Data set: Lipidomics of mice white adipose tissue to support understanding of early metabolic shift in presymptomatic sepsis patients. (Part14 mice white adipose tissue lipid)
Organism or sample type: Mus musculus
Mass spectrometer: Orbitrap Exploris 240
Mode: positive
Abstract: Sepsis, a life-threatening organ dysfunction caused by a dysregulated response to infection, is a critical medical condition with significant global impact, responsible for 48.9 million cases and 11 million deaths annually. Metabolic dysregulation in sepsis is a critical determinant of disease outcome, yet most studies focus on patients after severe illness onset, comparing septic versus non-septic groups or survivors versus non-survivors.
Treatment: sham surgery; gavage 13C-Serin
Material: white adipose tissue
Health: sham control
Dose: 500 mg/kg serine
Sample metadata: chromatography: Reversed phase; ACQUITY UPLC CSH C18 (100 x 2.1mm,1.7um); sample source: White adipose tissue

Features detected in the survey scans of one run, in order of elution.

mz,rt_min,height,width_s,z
1261.372,13.92,4.8e6,4,-
299.062,13.92,4.6e6,6,-
1247.357,13.92,4.0e6,3,-
1221.583,13.92,3.9e6,4,-
1310.197,13.92,3.9e6,5,1
1189.306,13.92,3.9e6,3,-
268.978,13.92,3.0e6,6,-
823.667,13.92,2.6e6,4,1
305.592,13.92,2.6e6,3,-
429.089,13.92,2.2e6,5,-
305.092,13.92,2.0e6,3,-
225.043,13.92,2.0e6,5,-
308.026,13.92,1.9e6,5,-
227.449,13.92,1.9e6,4,-
1366.258,13.92,1.7e6,6,-
305.841,13.92,1.7e6,3,-
1105.315,13.92,1.5e6,3,-
445.120,13.92,1.4e6,7,-
355.070,13.93,5.9e6,5,-
1172.305,13.93,5.2e6,4,1
1206.323,13.93,3.1e6,3,-
285.010,13.93,3.1e6,5,-
1086.322,13.93,2.8e6,3,1
356.070,13.93,2.7e6,3,-
305.342,13.93,2.2e6,4,-
1205.325,13.93,2.1e6,4,-
1234.356,13.93,2.0e6,3,1
415.036,13.93,1.7e6,6,-
1370.363,13.93,1.4e6,11,-
1281.311,13.93,1.1e6,3,-
1367.256,13.95,3.4e6,4,1
1164.284,13.95,1.9e6,7,-
281.051,13.95,1.2e6,5,-
1156.182,13.95,1.0e6,6,-
1141.205,13.96,1.8e6,5,-
1082.377,13.97,5.3e6,3,1
937.307,13.97,2.9e6,3,1
963.251,13.97,2.7e6,3,1
1081.361,13.97,2.0e6,3,-
1067.348,13.97,1.5e6,3,-
664.588,13.97,1.1e6,3,-
260.088,13.97,8.8e5,3,-
260.338,13.97,8.7e5,3,-
223.064,13.97,7.1e5,4,-
1041.481,13.98,4.4e6,3,1
1041.191,13.98,3.4e6,3,1
998.289,13.98,3.3e6,5,-
1041.452,13.98,3.3e6,3,1
982.297,13.98,2.7e6,4,1
1041.220,13.98,2.5e6,3,-
1447.257,13.98,1.8e6,5,1
1281.221,13.98,1.7e6,3,-
1393.186,13.98,1.4e6,5,-
1278.221,13.98,1.4e6,3,-
1001.289,13.98,1.3e6,3,1
718.599,13.98,1.2e6,3,-
1323.325,13.99,4.5e6,6,-
1326.321,13.99,2.4e6,9,1
1341.337,13.99,1.8e6,3,1
1251.220,13.99,1.4e6,3,-
1308.297,13.99,1.3e6,5,1
1329.310,13.99,6.3e5,6,-
738.550,14.00,3.1e6,56,1
1391.192,14.00,3.0e6,10,-
966.317,14.00,1.9e6,5,1
1311.294,14.00,1.1e6,2,1
1430.238,14.00,8.6e5,3,1
628.551,14.00,7.4e5,7,-
1281.311,14.01,1.0e6,4,-
626.572,14.01,8.1e5,4,-
926.269,14.01,6.3e5,12,-
970.315,14.01,6.2e5,5,-
1203.225,14.02,1.9e6,4,-
1159.365,14.02,1.3e6,5,1
1177.384,14.02,1.2e6,3,-
1140.734,14.02,1.0e6,3,1
950.200,14.02,8.3e5,3,-
951.198,14.02,8.1e5,3,-
1346.239,14.02,8.0e5,11,-
831.695,14.02,7.4e5,4,1
1248.289,14.02,6.5e5,3,-
1246.284,14.02,6.4e5,4,-
1208.303,14.03,5.2e6,4,-
1207.301,14.03,4.2e6,3,-
1117.337,14.03,3.3e6,8,1
1081.236,14.03,3.1e6,4,1
1102.318,14.03,3.1e6,5,1
1080.241,14.03,2.6e6,4,-
1095.216,14.03,2.3e6,5,1
1079.235,14.03,2.2e6,3,-
1206.305,14.03,2.2e6,5,-
1199.138,14.03,2.2e6,5,1
593.598,14.03,1.8e6,5,-
1197.140,14.03,1.6e6,5,1
1202.225,14.03,1.6e6,4,-
1371.363,14.03,1.5e6,11,1
666.688,14.03,1.4e6,5,1
708.512,14.03,1.3e6,12,-
1040.254,14.03,1.2e6,3,1
876.267,14.03,1.1e6,3,1
